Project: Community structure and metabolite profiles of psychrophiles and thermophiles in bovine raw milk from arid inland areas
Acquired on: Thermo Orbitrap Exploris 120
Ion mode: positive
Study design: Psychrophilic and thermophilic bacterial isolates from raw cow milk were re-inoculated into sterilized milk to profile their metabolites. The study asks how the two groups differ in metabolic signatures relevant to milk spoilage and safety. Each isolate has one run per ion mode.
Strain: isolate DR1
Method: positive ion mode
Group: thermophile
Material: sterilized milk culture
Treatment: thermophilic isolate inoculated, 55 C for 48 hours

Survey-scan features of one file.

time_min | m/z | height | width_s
6.83 | 262.2537 | 1.7e5 | 6
6.83 | 699.6378 | 1.2e5 | 3
6.84 | 426.4686 | 5.7e5 | 6
6.84 | 587.4256 | 4.0e5 | 6
6.84 | 852.0136 | 2.6e5 | 2
6.84 | 631.4521 | 2.4e5 | 9
6.84 | 473.3306 | 1.9e5 | 9
6.84 | 302.2700 | 1.7e5 | 3
6.84 | 540.4486 | 1.7e5 | 21
6.84 | 555.5565 | 1.3e5 | 2
6.84 | 303.1815 | 3.5e5 | 2
6.84 | 321.1676 | 2.0e5 | 3
6.84 | 381.4103 | 1.5e5 | 10
6.84 | 437.3791 | 1.3e5 | 3
6.84 | 509.5864 | 1.2e5 | 19
6.85 | 470.3522 | 3.0e5 | 10
6.85 | 863.4263 | 2.2e5 | 5
6.85 | 972.7106 | 2.1e5 | 5
6.85 | 859.6184 | 1.9e5 | 2
6.85 | 832.6070 | 1.9e5 | 3
6.85 | 853.2008 | 1.8e5 | 2
6.85 | 226.1808 | 1.7e5 | 20
6.85 | 937.5494 | 1.6e5 | 3
6.85 | 319.2259 | 1.5e5 | 3
6.85 | 597.4231 | 1.5e5 | 2
6.85 | 910.7504 | 1.4e5 | 2
6.85 | 728.4703 | 1.3e5 | 3
6.85 | 810.6022 | 1.3e5 | 3
6.85 | 601.5769 | 1.2e5 | 3
6.85 | 657.6240 | 1.2e5 | 3
6.85 | 812.6168 | 1.2e5 | 2
6.85 | 927.7141 | 1.6e5 | 4
6.85 | 137.9879 | 1.5e5 | 5
6.85 | 615.1819 | 1.3e5 | 3
6.85 | 122.0968 | 1.3e5 | 6
6.85 | 326.3429 | 1.3e5 | 2
6.85 | 590.9069 | 1.2e5 | 4
6.86 | 283.2640 | 4.3e5 | 3
6.86 | 399.2669 | 3.6e5 | 3
6.86 | 843.4155 | 1.5e5 | 1
6.86 | 265.2534 | 1.5e5 | 2
6.86 | 384.7173 | 1.3e5 | 3
6.86 | 349.2749 | 4.4e5 | 6
6.86 | 343.2123 | 2.0e5 | 2
6.86 | 912.7645 | 1.8e5 | 2
6.86 | 278.2487 | 1.7e5 | 3
6.87 | 539.1663 | 2.8e5 | 31
6.87 | 363.6984 | 2.6e5 | 24
6.87 | 421.2497 | 2.5e5 | 6
6.87 | 355.0711 | 2.4e5 | 25
6.87 | 274.2749 | 2.2e5 | 24
6.87 | 365.1947 | 2.1e5 | 2
6.87 | 553.3959 | 1.8e5 | 2
6.87 | 704.4968 | 1.8e5 | 3
6.87 | 448.3391 | 1.7e5 | 4
6.87 | 690.1596 | 1.7e5 | 5
6.87 | 343.2867 | 1.7e5 | 2
6.87 | 444.3251 | 1.6e5 | 3
6.87 | 375.1217 | 1.4e5 | 1
6.87 | 175.0160 | 6.0e5 | 5
6.87 | 450.8167 | 5.3e5 | 5
6.87 | 367.2635 | 3.0e5 | 12
6.87 | 781.9658 | 2.1e5 | 4
6.87 | 814.6360 | 1.9e5 | 6
6.87 | 230.1407 | 1.8e5 | 14
6.87 | 971.4581 | 1.7e5 | 3
6.87 | 453.2945 | 1.7e5 | 7
6.87 | 124.0931 | 1.4e5 | 7
6.87 | 111.9687 | 1.4e5 | 10
6.87 | 650.4545 | 1.4e5 | 2
6.88 | 644.4961 | 4.4e5 | 10
6.88 | 139.9883 | 2.6e5 | 35
6.88 | 354.4107 | 2.3e5 | 5
6.88 | 385.3342 | 2.2e5 | 5
6.88 | 914.5566 | 2.1e5 | 9
6.88 | 152.9953 | 2.1e5 | 29
6.88 | 777.3695 | 1.6e5 | 3
6.88 | 971.2072 | 1.4e5 | 3
6.88 | 475.3066 | 1.3e5 | 4
6.88 | 425.3795 | 2.1e5 | 28
6.88 | 344.2807 | 2.0e5 | 2
6.88 | 810.6022 | 1.8e5 | 8
6.88 | 861.6320 | 1.3e5 | 3
6.88 | 591.4999 | 1.3e5 | 3
6.89 | 118.5279 | 2.9e5 | 24
6.89 | 131.5338 | 2.4e5 | 16
6.89 | 496.4742 | 1.8e5 | 3
6.89 | 239.1497 | 1.5e5 | 2
6.89 | 606.4280 | 1.2e5 | 2
6.89 | 682.6358 | 1.1e5 | 3
6.89 | 415.3044 | 3.7e5 | 7
6.89 | 847.2195 | 3.2e5 | 3
6.89 | 864.0159 | 2.4e5 | 4
6.89 | 592.3811 | 2.4e5 | 7
6.89 | 878.6446 | 2.0e5 | 6
6.89 | 326.3429 | 1.4e5 | 2
6.90 | 363.1967 | 6.0e5 | 18
6.90 | 589.9035 | 4.5e5 | 8
6.90 | 367.2467 | 4.0e5 | 3
6.90 | 472.8298 | 3.8e5 | 9
6.90 | 852.2070 | 2.4e5 | 8
6.90 | 596.4759 | 2.0e5 | 6
6.90 | 207.0181 | 1.8e5 | 13
6.90 | 110.5187 | 1.5e5 | 5
6.90 | 223.0643 | 1.4e5 | 2
6.90 | 457.3520 | 1.3e5 | 3
6.90 | 163.0395 | 1.2e5 | 3
6.90 | 567.8905 | 7.0e5 | 8
6.90 | 399.2722 | 5.3e5 | 2
6.90 | 438.3440 | 5.1e5 | 2
6.90 | 541.1227 | 3.4e5 | 15
6.90 | 649.4514 | 3.3e5 | 6
6.90 | 226.1597 | 3.1e5 | 3
6.90 | 926.7113 | 2.6e5 | 7
6.90 | 170.1181 | 2.4e5 | 2
6.90 | 521.1187 | 2.3e5 | 3
6.90 | 706.9760 | 2.1e5 | 10
6.90 | 410.3494 | 2.0e5 | 5
6.90 | 863.8168 | 1.9e5 | 3
6.90 | 540.4484 | 1.8e5 | 3
6.90 | 832.2439 | 1.4e5 | 2
6.90 | 565.4128 | 5.1e5 | 9
6.90 | 334.3115 | 4.2e5 | 3
6.90 | 561.1125 | 3.3e5 | 2
6.90 | 835.6172 | 2.1e5 | 6
6.90 | 853.6708 | 2.1e5 | 9
6.90 | 752.4069 | 2.0e5 | 21
6.90 | 539.1305 | 1.8e5 | 1
6.90 | 340.3948 | 1.8e5 | 2
6.90 | 394.3176 | 1.8e5 | 1
6.90 | 355.2467 | 1.5e5 | 2
6.90 | 299.0626 | 1.5e5 | 2
6.90 | 727.4006 | 1.3e5 | 2
6.91 | 428.8033 | 2.2e5 | 7
6.91 | 172.1338 | 2.1e5 | 2
6.91 | 645.5003 | 1.8e5 | 7
6.91 | 352.2497 | 1.3e5 | 2
6.91 | 680.6228 | 2.7e5 | 21
6.91 | 864.2168 | 2.0e5 | 5
6.91 | 257.2677 | 1.7e5 | 5
6.92 | 843.8149 | 2.1e5 | 9
6.92 | 542.1235 | 2.0e5 | 12
6.92 | 330.3013 | 2.0e5 | 3
6.92 | 848.8019 | 1.9e5 | 2
6.92 | 972.7004 | 1.8e5 | 3
6.92 | 671.6395 | 1.5e5 | 2
6.92 | 333.2364 | 2.9e5 | 11
6.92 | 376.7064 | 2.5e5 | 16
6.92 | 862.0334 | 2.4e5 | 4
6.92 | 286.2749 | 2.3e5 | 5
6.92 | 136.0219 | 2.2e5 | 21
6.92 | 691.1581 | 1.4e5 | 3
6.92 | 396.3718 | 1.3e5 | 1
6.93 | 543.3997 | 6.4e5 | 9
6.93 | 100.5102 | 3.5e5 | 18
6.93 | 684.9633 | 3.2e5 | 9
6.93 | 111.5220 | 2.4e5 | 15
6.93 | 766.5325 | 2.1e5 | 3
6.93 | 617.4355 | 1.6e5 | 2
6.93 | 937.5511 | 1.3e5 | 2
6.93 | 521.1401 | 1.2e5 | 4
6.93 | 839.5724 | 2.3e5 | 9
6.93 | 854.7113 | 2.3e5 | 27
6.93 | 113.0170 | 2.1e5 | 14
6.93 | 469.3148 | 2.1e5 | 18
6.93 | 145.9859 | 1.8e5 | 9
6.93 | 316.2855 | 1.7e5 | 4
6.93 | 844.4063 | 1.7e5 | 3
6.93 | 682.9875 | 1.5e5 | 4
6.93 | 534.8858 | 1.4e5 | 2
6.93 | 953.5421 | 1.2e5 | 3
6.94 | 722.5085 | 3.8e5 | 3
6.94 | 104.1073 | 3.0e5 | 11
6.94 | 971.7095 | 2.0e5 | 3
6.94 | 597.9006 | 1.7e5 | 3
6.94 | 122.0968 | 1.5e5 | 2
6.94 | 407.3475 | 1.4e5 | 3
6.94 | 858.6266 | 2.1e5 | 3
6.94 | 595.4233 | 2.1e5 | 2
6.94 | 138.9957 | 1.7e5 | 4
6.94 | 754.5843 | 1.7e5 | 4
6.95 | 600.4707 | 5.5e5 | 11
6.95 | 778.5660 | 3.5e5 | 2
6.95 | 697.6292 | 3.2e5 | 48
6.95 | 683.4344 | 2.5e5 | 4
6.95 | 180.9903 | 2.4e5 | 15
6.95 | 606.4285 | 1.4e5 | 2
6.95 | 517.4244 | 1.3e5 | 5
6.95 | 376.3223 | 6.8e5 | 5
6.95 | 946.7445 | 6.4e5 | 5
6.95 | 678.4805 | 5.7e5 | 3
6.95 | 543.9013 | 3.2e5 | 9
6.95 | 299.2591 | 3.2e5 | 9
6.95 | 573.4099 | 2.4e5 | 3
6.95 | 437.3791 | 1.7e5 | 2
6.95 | 279.2328 | 1.3e5 | 2
6.96 | 109.5219 | 4.9e5 | 21
6.96 | 376.2047 | 4.2e5 | 22
6.96 | 781.5650 | 3.2e5 | 8
6.96 | 111.5218 | 2.9e5 | 3
